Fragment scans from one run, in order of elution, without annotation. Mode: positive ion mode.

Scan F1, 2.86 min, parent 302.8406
166.0681 (10), 169.0620 (6), 265.0767 (5), 283.0696 (24), 284.1000 (5), 285.1165 (100)

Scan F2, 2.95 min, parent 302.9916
265.0575 (7), 283.0973 (31), 284.1251 (14), 285.1036 (100)

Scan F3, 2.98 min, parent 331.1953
169.0599 (9), 219.0016 (6), 237.1552 (5), 255.1866 (5), 265.1667 (5), 276.0583 (4), 294.0029 (5), 295.1570 (7), 311.0570 (6), 311.3124 (5), 312.0635 (11), 313.1033 (100), 314.1059 (15)

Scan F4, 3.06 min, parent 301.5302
169.0611 (25), 255.0540 (4), 265.0812 (14), 282.0699 (7), 283.0681 (100), 284.1199 (18)

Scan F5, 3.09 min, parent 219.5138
115.0053 (34), 123.0217 (34), 157.0731 (34), 158.1053 (41), 161.1043 (39), 187.1780 (44), 190.9209 (29), 200.0922 (68), 201.1931 (100)

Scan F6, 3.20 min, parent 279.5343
121.0498 (27), 149.0843 (30), 159.1344 (24), 163.1048 (23), 169.0346 (25), 191.0876 (40), 208.0960 (80), 209.0551 (33), 219.0241 (100), 220.0318 (60), 233.1345 (21), 234.0056 (25), 243.1043 (32), 252.0346 (20), 260.1165 (45), 261.1455 (59), 261.9577 (24), 264.0490 (21)

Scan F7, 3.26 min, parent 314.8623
103.0955 (7), 132.9987 (6), 169.0683 (100), 169.9606 (7), 182.0547 (8), 226.9808 (5), 234.1203 (5), 254.0449 (7), 257.2367 (5), 269.1418 (7), 276.9998 (5), 285.0651 (5), 292.2867 (10), 295.1195 (17), 296.0685 (16), 297.0985 (17), 301.0865 (5), 303.9593 (4)

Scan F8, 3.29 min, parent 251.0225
123.1109 (5), 161.0029 (8), 173.0240 (8), 187.0926 (15), 214.0675 (7), 215.0233 (60), 221.0481 (6), 231.0124 (10), 232.0509 (39), 233.0895 (100), 235.9735 (7)

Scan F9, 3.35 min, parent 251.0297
149.0724 (9), 161.1424 (9), 173.0896 (23), 187.0574 (19), 189.0593 (10), 191.0950 (18), 203.0232 (22), 204.9461 (11), 206.0021 (9), 214.9866 (32), 219.0703 (14), 221.0793 (26), 222.1524 (9), 226.8420 (15), 231.1199 (37), 232.1044 (100), 233.0403 (69), 235.9656 (17)

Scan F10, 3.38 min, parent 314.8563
121.0482 (17), 125.1006 (15), 169.1019 (100), 175.0819 (14), 213.1150 (23), 225.1190 (15), 241.1421 (22), 253.1058 (26), 254.0278 (37), 257.2439 (34), 269.0506 (16), 272.0245 (16), 290.9333 (16), 295.1033 (47), 296.1171 (39), 297.0308 (57), 300.0215 (14), 312.8590 (20)

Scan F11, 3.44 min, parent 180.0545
110.1467 (30), 121.0844 (13), 132.0838 (19), 150.1157 (38), 152.1155 (56), 157.1466 (15), 158.9470 (100), 159.9058 (97), 160.0940 (83), 163.0218 (17), 168.9914 (26)

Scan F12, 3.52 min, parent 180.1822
111.9285 (7), 122.1134 (6), 138.8329 (5), 152.0865 (84), 159.9299 (80), 160.1231 (100), 161.0205 (7), 162.1276 (20), 162.8660 (25), 169.0532 (38), 171.0517 (5)

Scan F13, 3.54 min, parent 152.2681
114.9222 (18), 132.8975 (83), 142.9910 (28), 143.1811 (56), 146.1903 (100)

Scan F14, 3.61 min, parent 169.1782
109.0599 (100), 166.9611 (41)

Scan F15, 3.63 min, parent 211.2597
135.0183 (24), 137.1157 (19), 138.1500 (61), 141.0539 (30), 147.0001 (49), 151.1074 (40), 155.0224 (25), 163.0740 (30), 181.0758 (67), 183.0559 (73), 191.1043 (100), 192.1401 (60), 193.0807 (88), 194.0286 (35), 195.0866 (36)

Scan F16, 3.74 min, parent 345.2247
169.0650 (9), 307.1059 (5), 313.0652 (100), 314.0571 (20), 327.1200 (13), 328.1227 (5)

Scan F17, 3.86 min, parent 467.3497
259.0448 (33), 334.0370 (100), 368.7407 (33), 373.9606 (34), 387.1234 (39), 403.0946 (35), 423.1696 (72), 432.1596 (37), 435.1678 (69), 437.4259 (60), 443.9918 (48), 448.0152 (49), 448.2090 (47), 449.0947 (98), 450.1217 (63), 450.8904 (46), 451.1993 (38), 461.8169 (36)

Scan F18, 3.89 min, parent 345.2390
169.0416 (13), 227.0437 (7), 243.1674 (9), 244.1214 (22), 266.0167 (7), 277.1760 (7), 286.1234 (10), 307.1148 (34), 308.0740 (19), 311.1022 (8), 313.0665 (100), 314.0670 (16), 317.0928 (11), 325.1265 (36), 326.1157 (32), 327.1411 (48), 328.0961 (25), 343.6747 (9)

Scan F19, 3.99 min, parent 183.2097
123.1018 (7), 140.0201 (8), 141.0849 (6), 141.9211 (10), 142.9262 (6), 145.1464 (31), 154.0519 (12), 163.1318 (100), 163.8113 (6), 164.8648 (13), 172.0835 (7), 179.2226 (8)

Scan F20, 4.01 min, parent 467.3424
312.1545 (31), 332.1325 (25), 333.0592 (39), 334.1351 (28), 407.1368 (24), 421.0875 (43), 423.1010 (26), 425.1241 (28), 426.9591 (27), 431.0397 (30), 432.0837 (29), 437.1831 (34), 447.3461 (28), 448.1733 (78), 449.1052 (100), 450.1166 (81), 451.1546 (58), 464.3534 (35)

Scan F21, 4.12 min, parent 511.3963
275.9600 (28), 312.1609 (23), 381.9020 (20), 423.1753 (26), 467.2083 (72), 468.1651 (31), 469.5293 (25), 475.1109 (20), 476.9299 (27), 477.3381 (21), 480.8375 (21), 483.5197 (31), 489.7026 (27), 492.2213 (60), 492.8984 (49), 493.1217 (100), 494.1399 (44), 495.0974 (37)

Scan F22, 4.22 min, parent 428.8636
192.0328 (10), 193.0911 (10), 206.1269 (23), 207.0423 (11), 215.1180 (19), 234.1347 (17), 267.1303 (15), 368.2399 (11), 394.2449 (11), 398.2361 (28), 398.4112 (14), 408.1637 (15), 409.0461 (13), 410.2601 (73), 411.1297 (11), 412.2571 (60), 413.2690 (100), 414.2550 (16)

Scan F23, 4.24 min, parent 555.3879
326.9609 (11), 424.9965 (11), 445.1155 (12), 467.2206 (13), 474.1494 (10), 491.2548 (21), 491.6703 (10), 492.1103 (100), 493.0660 (31), 507.1184 (10), 511.2457 (35), 518.0107 (13), 520.1265 (10), 525.1963 (10), 536.1517 (14), 536.9641 (10), 538.1358 (25), 539.1704 (13)

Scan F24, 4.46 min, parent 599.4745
273.0219 (20), 452.1964 (25), 467.1384 (23), 471.9358 (34), 511.2210 (23), 513.1916 (25), 537.0676 (22), 552.0457 (31), 553.9963 (23), 555.1794 (100), 560.3669 (33), 563.0883 (28), 564.1610 (31), 568.1935 (38), 576.9009 (33), 580.4039 (46), 580.9447 (45), 581.9026 (29)

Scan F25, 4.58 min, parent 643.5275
372.0664 (52), 447.1820 (72), 472.1821 (45), 550.9907 (49), 572.1477 (51), 596.2086 (51), 597.0083 (56), 599.2983 (100), 603.9330 (49), 605.9854 (75), 606.3180 (54), 607.0905 (62), 608.0311 (47), 624.1215 (41), 625.0603 (61), 625.3170 (60), 626.0398 (74), 627.1890 (58)

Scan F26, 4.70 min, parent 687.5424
455.1749 (45), 456.1444 (58), 489.1890 (40), 537.2271 (49), 555.2175 (34), 581.4032 (31), 622.8705 (32), 624.2360 (43), 625.1384 (35), 633.8983 (32), 643.3207 (100), 644.3826 (38), 650.2115 (35), 652.1357 (36), 668.1271 (70), 669.2144 (89), 670.0919 (39), 670.3148 (34)

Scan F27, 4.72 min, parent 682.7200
644.9647 (5), 647.0729 (6), 663.1467 (6), 664.2349 (10), 665.2797 (100), 666.2988 (33)

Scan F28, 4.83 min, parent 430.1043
157.0906 (4), 204.0795 (4), 236.0492 (7), 267.1983 (7), 392.1511 (4), 394.2299 (7), 400.0625 (5), 400.3263 (4), 407.2077 (7), 410.2579 (24), 411.2230 (14), 411.8660 (4), 412.2881 (100), 413.2897 (35), 428.2722 (68)

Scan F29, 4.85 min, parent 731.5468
244.1773 (73), 488.3254 (64), 599.3247 (67), 651.2037 (45), 667.2354 (70), 668.0890 (49), 676.4651 (50), 684.0778 (45), 687.3180 (44), 689.8592 (46), 693.9890 (85), 695.1832 (44), 695.9086 (51), 711.3758 (70), 712.1473 (54), 713.0294 (51), 713.2576 (55), 714.2199 (100)

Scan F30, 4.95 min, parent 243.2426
141.0826 (10), 170.1156 (9), 172.1742 (100), 174.2181 (16), 185.0839 (5), 186.1468 (43), 200.0148 (12), 201.0530 (7), 214.1155 (31), 215.9628 (41), 216.1852 (28), 223.8968 (46), 239.1468 (12)

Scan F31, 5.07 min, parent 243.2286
111.1025 (15), 147.1468 (29), 167.1025 (20), 168.0430 (49), 171.0533 (18), 172.0359 (91), 186.1308 (34), 187.0683 (16), 197.1320 (57), 200.1007 (23), 212.0585 (72), 216.1322 (36), 216.8344 (18), 217.9281 (15), 223.1118 (100), 224.1150 (42), 225.1130 (23), 232.0297 (19)

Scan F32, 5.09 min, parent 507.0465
265.0497 (60), 266.0223 (12), 374.0705 (30), 410.1801 (14), 445.0690 (18), 460.0967 (23), 461.1649 (12), 469.1161 (19), 471.1315 (24), 473.0786 (13), 474.1686 (39), 487.1124 (37), 487.3363 (18), 488.1655 (54), 489.1975 (100), 490.1653 (71), 491.2081 (21), 496.5492 (14)

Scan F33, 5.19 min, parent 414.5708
145.1417 (25), 154.1361 (15), 155.0783 (17), 171.0783 (15), 196.1157 (14), 253.1500 (15), 281.0221 (27), 287.2165 (18), 342.3023 (17), 343.1862 (40), 343.3741 (18), 344.3406 (13), 370.3047 (13), 380.0844 (17), 396.3080 (100), 397.2699 (24), 398.2784 (34), 399.2220 (56)

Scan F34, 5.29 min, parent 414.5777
126.1531 (11), 131.0549 (11), 145.0626 (11), 157.1334 (12), 183.1070 (14), 225.1111 (10), 253.2908 (12), 311.7091 (11), 343.2483 (51), 344.2611 (29), 345.3267 (9), 390.3379 (12), 396.2763 (100), 397.2923 (27), 398.1999 (23), 398.3794 (13), 399.3055 (27), 412.1926 (16)

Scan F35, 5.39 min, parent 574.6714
380.3080 (6), 394.3229 (10), 396.3024 (11), 412.3025 (55), 413.3009 (19), 414.3316 (100), 415.3349 (35), 441.1507 (5), 506.1527 (6), 511.1329 (8), 513.1885 (6), 537.1583 (5), 555.1792 (17), 556.0046 (8), 557.1145 (7), 558.2072 (16), 558.4216 (5), 564.1344 (8)

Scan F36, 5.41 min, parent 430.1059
136.0775 (6), 150.1473 (25), 151.1367 (12), 162.1202 (4), 178.1634 (19), 220.1162 (8), 394.2684 (4), 398.2310 (5), 400.2605 (5), 410.2880 (18), 411.2545 (6), 412.2750 (100), 413.2880 (37), 428.2181 (5)

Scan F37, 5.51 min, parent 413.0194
133.0327 (13), 145.1646 (16), 162.1564 (18), 173.0493 (19), 178.1203 (19), 268.1633 (15), 302.0552 (15), 343.2252 (22), 366.0702 (17), 369.1216 (14), 370.2449 (27), 382.3154 (17), 391.4641 (21), 393.1106 (25), 394.2519 (100), 395.2567 (44), 396.2061 (77), 411.2262 (51)

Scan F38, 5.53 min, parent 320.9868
261.0649 (63), 262.0747 (6), 263.0350 (6), 271.9984 (7), 273.0260 (8), 301.0256 (100), 302.0273 (21), 304.0120 (12)

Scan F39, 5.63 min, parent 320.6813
249.1282 (5), 261.0464 (100), 272.0886 (8), 273.0502 (9), 301.0378 (92), 301.9805 (15), 302.9653 (5), 304.0213 (11)

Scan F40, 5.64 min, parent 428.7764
166.1847 (5), 206.1812 (5), 209.0792 (7), 244.0713 (5), 326.1721 (6), 341.2905 (6), 342.1133 (5), 365.1441 (5), 376.3277 (6), 382.2119 (5), 384.1867 (5), 391.2578 (5), 394.3028 (16), 409.2322 (19), 410.2917 (31), 411.1971 (25), 412.2694 (100), 427.2044 (5)

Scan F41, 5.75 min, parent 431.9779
155.0238 (14), 157.1106 (12), 183.1302 (19), 192.0218 (13), 229.1098 (12), 251.0069 (22), 300.0720 (12), 341.1833 (16), 358.2341 (17), 384.1193 (12), 394.2963 (38), 395.0807 (12), 412.2761 (100), 413.2742 (38), 414.1837 (28), 414.3118 (12), 415.1442 (47), 430.2925 (71)

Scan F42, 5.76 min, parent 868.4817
396.3051 (10), 398.3275 (24), 399.3608 (7), 414.3250 (5), 560.3757 (24), 561.3914 (8), 704.4615 (11), 705.3931 (7), 706.4545 (100), 707.3721 (37), 707.5072 (7), 708.4071 (10), 720.3886 (11), 721.3905 (8), 722.4067 (49), 723.3797 (21), 866.4645 (74), 868.4801 (8)

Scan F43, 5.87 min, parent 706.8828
398.2939 (38), 399.2693 (6), 560.3519 (100), 561.3187 (34), 562.2956 (6)

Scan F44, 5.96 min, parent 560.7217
366.3412 (5), 380.3497 (10), 398.3417 (100), 399.3086 (28)

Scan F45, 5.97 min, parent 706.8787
380.3591 (7), 398.3312 (43), 399.3074 (14), 560.3277 (100), 561.3263 (36), 562.2881 (6)

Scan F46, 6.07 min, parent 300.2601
240.0403 (8), 241.0407 (29), 242.0565 (13), 256.0212 (8), 257.0325 (5), 271.0312 (100), 272.0378 (33)

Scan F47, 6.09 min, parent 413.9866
131.1287 (4), 152.1618 (5), 164.0636 (5), 204.1381 (7), 225.0623 (4), 256.3191 (4), 394.2881 (28), 395.3076 (12), 396.2984 (100), 397.2751 (17), 397.4566 (4), 412.2768 (44)

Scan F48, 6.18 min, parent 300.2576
240.0001 (7), 241.0331 (16), 242.0736 (10), 256.0375 (13), 257.0236 (7), 271.0561 (100), 272.0563 (32), 283.0146 (15)

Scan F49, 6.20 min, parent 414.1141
143.1709 (6), 209.1478 (5), 210.0751 (6), 211.0775 (7), 251.1781 (6), 255.2406 (6), 256.1374 (15), 382.2163 (6), 383.1918 (7), 386.0531 (5), 394.2607 (54), 394.4451 (6), 395.2904 (18), 396.2602 (100), 397.2430 (30), 398.3611 (9), 412.2444 (6), 412.4268 (7)

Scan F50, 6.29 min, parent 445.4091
245.0260 (8), 301.2290 (8), 311.1562 (24), 330.2424 (8), 348.1931 (16), 398.2747 (20), 399.2437 (18), 400.3380 (10), 407.2644 (12), 408.2462 (12), 409.2041 (32), 412.3259 (11), 415.3277 (8), 425.2277 (38), 426.2595 (100), 427.2506 (71), 428.2813 (46), 429.2321 (9)

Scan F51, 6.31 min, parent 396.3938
142.1143 (13), 145.1337 (17), 147.1815 (12), 148.1671 (13), 150.1728 (16), 157.1219 (34), 159.1404 (17), 162.1233 (28), 163.1298 (14), 197.1651 (15), 211.1675 (11), 253.2098 (16), 325.2843 (100), 326.2468 (17), 366.2679 (16), 378.2908 (27), 380.2668 (75), 381.2745 (47)

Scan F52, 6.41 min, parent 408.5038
136.1074 (100), 138.1141 (41), 142.0299 (17), 147.0483 (13), 157.0970 (33), 197.1666 (14), 214.1196 (40), 216.1468 (26), 228.0492 (13), 253.1446 (54), 254.1351 (17), 255.1402 (13), 337.2176 (59), 378.2209 (97), 379.2336 (19), 390.2725 (26), 392.2504 (54), 393.1949 (56)

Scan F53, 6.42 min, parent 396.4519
143.0170 (24), 148.0866 (22), 159.1227 (63), 162.0941 (43), 171.0755 (25), 200.0495 (25), 229.0467 (24), 253.1788 (27), 325.2087 (43), 333.1712 (26), 337.1737 (51), 353.9591 (21), 377.2202 (65), 378.1164 (100), 379.1424 (55), 379.3277 (24), 380.2296 (95), 381.2758 (53)

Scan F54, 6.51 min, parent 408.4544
136.0891 (47), 138.1055 (19), 157.1054 (19), 159.0456 (12), 216.1083 (23), 229.0773 (12), 253.1069 (11), 337.1913 (21), 349.0879 (12), 364.1470 (12), 371.2600 (38), 378.2229 (52), 379.2063 (18), 389.2277 (100), 390.2174 (62), 391.2264 (35), 392.2230 (37), 393.1702 (13)

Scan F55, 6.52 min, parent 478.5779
380.3153 (100), 381.2734 (30), 398.3299 (37), 399.2741 (8), 400.3521 (5)

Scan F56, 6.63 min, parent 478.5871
380.3111 (100), 381.3154 (23), 398.2971 (43), 399.2938 (10), 441.3325 (6), 443.2901 (7), 459.2384 (15), 460.1506 (8), 461.1791 (4)

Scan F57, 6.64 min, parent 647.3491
500.2865 (10), 557.3138 (32), 558.2905 (9), 575.2946 (13), 583.3164 (8), 585.2933 (20), 586.3195 (11), 601.3712 (19), 603.2877 (100), 604.2937 (35), 605.2931 (8), 619.2665 (22), 627.3167 (11), 628.2108 (11), 629.2737 (84), 629.4203 (11), 630.2679 (25), 631.2947 (7)

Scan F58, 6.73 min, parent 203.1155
105.0926 (59), 105.9927 (20), 117.0362 (15), 119.1115 (100), 123.0757 (6), 131.0513 (9), 133.1154 (63), 145.1223 (84), 146.1496 (12), 147.0915 (63), 159.0645 (76), 161.2113 (22), 173.1514 (34), 175.0724 (13), 177.1153 (7), 186.9905 (9)

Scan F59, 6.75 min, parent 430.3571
150.0920 (6), 158.1595 (5), 204.1531 (7), 236.0445 (5), 247.1932 (12), 251.1097 (6), 267.1464 (9), 269.1752 (11), 393.2372 (9), 394.2892 (50), 395.2747 (27), 398.2762 (7), 410.2410 (21), 411.2610 (40), 412.3091 (100), 413.3225 (44), 414.1805 (6)

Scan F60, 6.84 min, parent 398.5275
119.1152 (50), 121.0968 (35), 143.1468 (38), 157.1331 (48), 171.1411 (43), 183.0207 (67), 185.1095 (46), 197.1616 (75), 211.0531 (43), 235.1466 (56), 253.0984 (87), 254.1154 (28), 266.9595 (72), 327.3508 (32), 339.2093 (55), 380.4159 (78), 382.4118 (53), 383.2786 (100)

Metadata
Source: Fungi
Instrument: amaZon X
Preparation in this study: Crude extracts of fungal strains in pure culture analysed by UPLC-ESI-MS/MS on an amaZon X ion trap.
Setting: root endosphere isolate
Material: crude extract of pure fungal culture
Method: UPLC-ESI-MS/MS, amaZon X
Dataset: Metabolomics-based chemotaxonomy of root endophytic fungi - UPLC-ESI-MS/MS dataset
